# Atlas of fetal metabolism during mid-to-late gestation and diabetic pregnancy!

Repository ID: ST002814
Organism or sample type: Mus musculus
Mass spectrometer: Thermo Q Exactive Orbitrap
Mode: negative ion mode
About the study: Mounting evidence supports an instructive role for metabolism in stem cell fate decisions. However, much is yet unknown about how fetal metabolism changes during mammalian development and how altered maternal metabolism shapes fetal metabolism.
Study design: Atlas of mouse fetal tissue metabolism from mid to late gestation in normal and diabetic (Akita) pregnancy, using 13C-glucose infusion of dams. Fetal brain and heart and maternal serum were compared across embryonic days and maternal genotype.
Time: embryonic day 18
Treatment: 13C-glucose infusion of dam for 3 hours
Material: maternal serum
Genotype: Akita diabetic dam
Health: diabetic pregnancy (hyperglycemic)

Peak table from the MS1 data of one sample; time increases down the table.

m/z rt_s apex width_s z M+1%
184.966 618 5.8e4 13 - -
272.913 618 5.5e4 10 - -
254.935 618 4.1e4 20 - -
255.024 618 3.8e4 23 - -
433.010 618 3.6e4 20 - -
94.991 618 3.3e4 26 - -
254.991 618 3.2e4 13 - -
358.954 618 2.3e4 23 - -
182.987 622 1.1e5 27 - -
508.997 622 8.8e4 20 - -
264.941 622 8.0e4 13 - -
525.930 622 4.0e4 20 - -
184.892 622 3.6e4 36 - -
120.936 622 2.1e4 20 - -
164.953 622 2.0e4 47 - -
254.864 622 1.7e4 20 - -
180.980 622 1.6e4 13 - -
356.887 622 1.6e4 20 - -
194.954 625 3.0e5 20 - -
194.895 625 2.6e5 17 - -
138.969 625 2.5e5 17 - -
194.853 625 2.4e5 20 - -
96.934 625 2.4e5 17 - -
307.077 625 1.8e5 20 - -
96.985 625 1.4e5 10 - -
182.896 625 1.2e5 17 - -
405.044 625 1.1e5 13 - -
79.955 625 8.2e4 10 - -
96.971 625 6.9e4 17 - -
184.931 625 4.2e4 40 - -
426.995 625 3.0e4 20 - -
112.984 625 2.9e4 391 - -
472.817 625 2.0e4 13 - -
726.915 625 1.7e4 13 - -
174.936 628 4.9e5 23 - -
434.823 628 3.0e5 13 - -
292.894 628 3.0e5 13 - -
97.958 628 2.8e5 13 - -
254.893 628 2.8e5 13 - -
412.841 628 2.6e5 13 - -
176.915 628 2.5e5 13 - -
218.904 628 2.4e5 20 - -
316.871 628 2.2e5 13 - -
232.882 628 2.1e5 20 - -
330.849 628 1.7e5 17 - -
254.903 628 1.4e5 23 - -
503.980 628 1.4e5 24 1 10
182.935 628 1.3e5 40 - -
183.997 628 1.2e5 24 2 11
198.918 628 8.1e4 13 - -
236.882 628 7.8e4 13 - -
252.914 628 7.5e4 20 - -
450.797 628 7.4e4 13 - -
198.926 628 5.6e4 13 - -
131.024 628 5.5e4 10 - -
374.841 628 4.8e4 13 - -
414.838 628 4.7e4 13 - -
217.907 628 4.7e4 20 - -
171.138 628 4.5e4 395 - -
436.819 628 4.2e4 13 - -
316.879 628 3.9e4 17 - -
196.892 628 3.9e4 13 - -
368.007 628 3.7e4 40 - -
352.870 628 3.4e4 13 - -
276.875 628 3.3e4 13 - -
178.911 628 3.2e4 13 - -
332.845 628 3.1e4 13 - -
256.889 628 3.0e4 13 - -
356.831 628 3.0e4 13 - -
175.936 628 2.9e4 17 - -
272.904 628 2.7e4 13 - -
197.921 628 2.7e4 13 - -
94.969 628 2.4e4 36 - -
606.964 628 2.1e4 13 - -
255.892 628 2.0e4 13 - -
236.892 628 1.9e4 13 - -
156.925 628 1.9e4 13 - -
220.146 628 1.9e4 40 - -
334.859 628 1.8e4 13 - -
184.995 628 1.6e4 30 - -
336.857 631 5.2e5 20 - -
96.933 631 2.4e5 17 - -
406.013 631 2.0e5 20 1 11
456.805 631 1.4e5 17 - -
466.970 631 9.1e4 17 - -
352.831 631 8.0e4 20 - -
96.964 631 5.7e4 13 - -
96.953 631 4.6e4 17 - -
218.912 631 4.2e4 20 - -
623.930 631 4.1e4 13 - -
525.961 631 4.0e4 13 - -
294.885 631 3.9e4 20 - -
281.267 631 3.8e4 196 - -
374.852 631 3.0e4 17 - -
358.866 631 2.5e4 23 - -
586.919 631 2.4e4 13 - -
371.000 631 2.2e4 37 - -
234.879 631 1.9e4 13 - -
218.884 631 1.6e4 13 - -
85.003 631 1.6e4 179 - -
118.940 635 4.7e5 27 - -
369.004 635 3.3e5 43 - -
308.047 635 1.5e5 27 - -
238.890 635 1.1e5 10 - -
96.949 635 8.1e4 17 - -
194.899 635 7.0e4 17 - -
96.946 635 5.0e4 23 - -
488.951 635 4.6e4 20 - -
173.067 635 4.5e4 17 - -
134.914 635 4.5e4 27 - -
367.008 635 3.6e4 40 - -
296.920 635 3.6e4 10 - -
136.951 635 3.1e4 20 - -
358.839 635 2.7e4 17 - -
176.018 638 4.5e5 17 - -
288.986 638 3.4e5 17 1 30
85.028 638 3.0e5 26 - -
131.024 638 2.7e5 14 - -
216.917 638 1.9e5 10 - -
132.028 638 1.3e5 17 - -
177.021 638 1.1e5 20 1 20
158.933 638 1.1e5 10 - -
118.950 638 7.3e4 20 - -
86.031 638 7.1e4 26 - -
313.064 638 6.9e4 14 - -
112.959 638 5.0e4 395 - -
394.965 638 4.3e4 17 - -
258.991 638 4.1e4 20 - -
87.034 638 2.3e4 20 - -
310.968 642 3.4e5 17 1 25
87.007 642 2.2e5 10 - -
94.991 642 5.1e4 17 - -
128.070 642 2.8e4 20 - -
190.950 645 5.4e5 13 - -
191.035 645 2.6e5 20 - -
192.052 645 2.1e5 16 - -
372.969 645 2.0e5 23 1 29
191.053 645 1.7e5 20 - -
190.982 645 1.5e5 20 - -
193.056 645 1.2e5 16 - -
192.038 645 7.6e4 23 - -
256.235 645 6.3e4 395 - -
194.099 645 5.9e4 20 - -
194.059 645 5.2e4 13 - -
371.973 645 4.9e4 20 - -
192.058 645 4.9e4 20 - -
184.967 645 4.8e4 43 - -
191.985 645 4.2e4 20 - -
232.987 645 3.3e4 20 - -
450.946 645 3.1e4 16 - -
284.266 645 2.9e4 388 - -
213.077 645 2.7e4 119 - -
180.065 645 2.0e4 95 - -
113.059 645 2.0e4 189 - -
408.036 648 5.1e5 16 1 42
294.992 648 4.9e5 20 1 30
421.001 648 2.0e5 16 - -
217.014 648 1.8e5 13 - -
619.035 648 1.8e5 16 - -
114.017 648 1.7e5 13 - -
503.003 648 1.6e5 16 - -
620.038 648 1.5e5 16 - -
293.996 648 1.4e5 20 1 17
88.010 648 1.4e5 13 - -
621.041 648 1.2e5 16 - -
402.105 648 1.1e5 16 1 34
147.028 648 1.1e5 20 - -
622.044 648 1.1e5 13 1 44
182.971 648 9.7e4 388 - -
504.006 648 8.7e4 16 - -
101.023 648 7.5e4 397 - -
423.008 648 6.7e4 16 - -
425.001 648 6.5e4 13 - -
505.009 648 6.4e4 16 1 50
95.005 648 5.9e4 16 - -
408.954 648 5.7e4 23 - -
525.989 648 5.4e4 20 1 53
218.018 648 5.4e4 16 - -
98.965 648 5.4e4 378 - -
128.010 648 5.0e4 13 - -
429.015 648 4.8e4 20 - -
374.958 648 4.4e4 13 - -
424.011 648 4.3e4 16 - -
216.019 648 4.3e4 13 - -
84.020 648 4.1e4 13 - -
500.081 648 3.9e4 16 - -
298.002 648 3.8e4 13 - -
288.995 648 3.6e4 16 - -
130.997 648 3.6e4 16 - -
246.960 648 3.2e4 325 - -
115.020 648 3.1e4 20 - -
637.014 648 3.0e4 13 - -
154.997 648 2.7e4 16 - -
409.009 648 2.6e4 13 - -
619.989 648 2.5e4 16 - -
229.977 648 2.5e4 23 - -
114.956 648 2.4e4 282 - -
148.032 648 2.3e4 13 - -
94.969 648 2.2e4 33 - -
622.960 648 2.1e4 16 - -
